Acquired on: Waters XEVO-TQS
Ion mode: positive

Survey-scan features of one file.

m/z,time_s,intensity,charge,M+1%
139.607,206,3.4e7,-,-
139.543,206,3.3e7,-,-
140.183,209,3.3e7,-,-
138.711,212,5.9e7,-,-
138.903,212,5.3e7,-,-
138.967,212,5.2e7,-,-
139.031,212,5.1e7,-,-
149.976,212,1.8e7,-,-
211.933,212,1.6e7,-,-
150.104,215,2.0e7,-,-
150.040,215,1.9e7,-,-
149.912,215,1.7e7,-,-
149.784,215,1.7e7,-,-
683.587,218,2.0e7,-,-
684.291,218,1.7e7,-,-
334.567,256,5.7e7,-,-
334.631,256,5.4e7,-,-
334.695,256,5.2e7,-,-
334.759,256,5.0e7,-,-
334.951,256,4.3e7,-,-
335.015,256,3.5e7,-,-
628.286,256,2.7e7,-,-
178.650,256,1.8e7,-,-
178.842,256,1.7e7,-,-
430.190,256,1.7e7,-,-
140.247,266,2.2e7,-,-
180.954,269,2.4e7,-,-
180.826,269,2.4e7,-,-
181.018,269,2.4e7,-,-
180.698,269,2.3e7,-,-
180.890,269,2.1e7,-,-
181.082,269,2.0e7,-,-
181.146,269,2.0e7,-,-
180.762,269,2.0e7,-,-
180.570,269,1.9e7,-,-
139.991,272,5.2e7,-,-
140.055,272,4.7e7,-,-
139.927,272,4.6e7,-,-
139.799,272,4.6e7,-,-
139.735,272,4.6e7,-,-
139.863,272,4.5e7,-,-
139.671,272,4.2e7,-,-
180.634,272,1.8e7,-,-
118.037,272,1.8e7,-,-
117.909,275,1.7e7,-,-
268.449,288,1.3e8,-,-
268.385,288,1.3e8,-,-
268.321,288,1.3e8,-,-
514.549,288,1.3e8,-,-
514.613,288,1.3e8,-,-
104.596,288,1.3e8,-,-
104.532,288,1.1e8,-,-
105.236,288,9.8e7,-,-
104.468,288,7.9e7,-,-
187.227,291,1.3e8,-,-
187.163,291,1.3e8,-,-
186.523,291,1.3e8,-,-
186.459,291,1.3e8,-,-
432.175,291,1.3e8,-,-
432.239,291,1.3e8,-,-
760.201,291,1.3e8,-,-
760.137,291,1.3e8,-,-
760.073,291,1.3e8,-,-
515.829,291,1.3e8,-,-
515.893,291,1.3e8,-,-
432.303,291,1.3e8,-,-
432.367,291,1.3e8,-,-
597.116,291,1.3e8,-,-
597.180,291,1.3e8,-,-
678.018,291,1.3e8,-,-
678.082,291,1.3e8,-,-
678.146,291,1.3e8,-,-
678.210,291,1.3e8,-,-
678.274,291,1.3e8,-,-
678.338,291,1.3e8,-,-
678.402,291,1.3e8,-,-
678.466,291,1.3e8,-,-
678.530,291,1.3e8,-,-
678.594,291,1.3e8,-,-
678.658,291,1.3e8,-,-
678.722,291,1.3e8,-,-
678.786,291,1.3e8,-,-
678.850,291,1.3e8,-,-
678.914,291,1.3e8,-,-
678.978,291,1.3e8,-,-
679.106,291,1.3e8,-,-
679.170,291,1.3e8,-,-
679.234,291,1.3e8,-,-
597.052,291,1.3e8,-,-
432.431,291,1.3e8,-,-
432.559,291,1.3e8,-,-
433.007,291,1.3e8,-,-
433.071,291,1.3e8,-,-
433.135,291,1.3e8,-,-
433.199,291,1.3e8,-,-
433.263,291,1.3e8,-,-
596.092,291,1.3e8,-,-
596.156,291,1.3e8,-,-
596.220,291,1.3e8,-,-
596.284,291,1.3e8,-,-
596.348,291,1.3e8,-,-
596.412,291,1.3e8,-,-
596.476,291,1.3e8,-,-
596.540,291,1.3e8,-,-
596.604,291,1.3e8,-,-
596.668,291,1.3e8,-,-
596.732,291,1.3e8,-,-
596.796,291,1.3e8,-,-
596.860,291,1.3e8,-,-
596.924,291,1.3e8,-,-
596.988,291,1.3e8,-,-
514.805,291,1.3e8,-,-
350.824,291,1.3e8,-,-
514.869,291,1.3e8,-,-
514.933,291,1.3e8,-,-
515.637,291,1.3e8,-,-
514.997,291,1.3e8,-,-
515.125,291,1.3e8,-,-
515.189,291,1.3e8,-,-
515.253,291,1.3e8,-,-
350.952,291,1.3e8,-,-
515.317,291,1.3e8,-,-
515.381,291,1.3e8,-,-
515.445,291,1.3e8,-,-
515.509,291,1.3e8,-,-
515.573,291,1.3e8,-,-
679.042,291,1.3e8,-,-
269.346,291,1.3e8,-,-
269.282,291,1.3e8,-,-
104.660,291,1.3e8,-,-
104.724,291,1.3e8,-,-
104.788,291,1.3e8,-,-
104.852,291,1.3e8,-,-
104.916,291,1.3e8,-,-
104.980,291,1.3e8,-,-
105.044,291,1.3e8,-,-
514.677,291,1.3e8,-,-
514.741,291,1.3e8,-,-
350.696,291,1.3e8,-,-
350.760,291,1.3e8,-,-
105.108,291,1.3e8,-,-
515.061,291,1.3e8,-,-
760.585,291,1.3e8,-,-
760.521,291,1.3e8,-,-
760.457,291,1.3e8,-,-
760.713,291,1.3e8,-,-
515.701,291,1.3e8,-,-
761.161,291,1.3e8,-,-
515.765,291,1.3e8,-,-
760.841,291,1.3e8,-,-
760.777,291,1.3e8,-,-
350.632,291,1.3e8,-,-
761.289,291,1.3e8,-,-
350.888,291,1.3e8,-,-
597.244,291,1.3e8,-,-
105.172,291,1.3e8,-,-
269.410,291,1.3e8,-,-
350.568,291,1.3e8,-,-
186.395,291,1.3e8,-,-
433.327,291,1.3e8,-,-
679.362,291,1.3e8,-,-
597.308,291,1.3e8,-,-
351.016,291,1.3e8,-,-
269.794,291,1.3e8,-,-
350.504,291,1.3e8,-,-
515.957,291,1.3e8,-,-
351.080,291,1.3e8,-,-
269.922,291,1.2e8,-,-
269.730,291,1.2e8,-,-
597.372,291,1.2e8,-,-
350.440,291,1.2e8,-,-
761.417,291,1.2e8,-,-
269.986,291,1.2e8,-,-
269.474,291,1.2e8,-,-
759.945,291,1.2e8,-,-
597.436,291,1.2e8,-,-
269.666,291,1.2e8,-,-
269.602,291,1.2e8,-,-
761.481,291,1.2e8,-,-
269.858,291,1.2e8,-,-
516.021,291,1.2e8,-,-
187.291,291,1.2e8,-,-
596.028,291,1.1e8,-,-
433.391,291,1.1e8,-,-
761.545,291,1.1e8,-,-
270.050,291,1.1e8,-,-
597.500,291,1.1e8,-,-
597.628,291,1.1e8,-,-
761.673,291,1.1e8,-,-
269.538,291,1.1e8,-,-
350.376,291,1.0e8,-,-
597.564,291,1.0e8,-,-
516.085,291,1.0e8,-,-
597.692,291,1.0e8,-,-
433.455,291,1.0e8,-,-
433.839,291,1.0e8,-,-
433.519,291,1.0e8,-,-
597.756,291,1.0e8,-,-
268.257,291,9.9e7,-,-
433.647,291,9.8e7,-,-
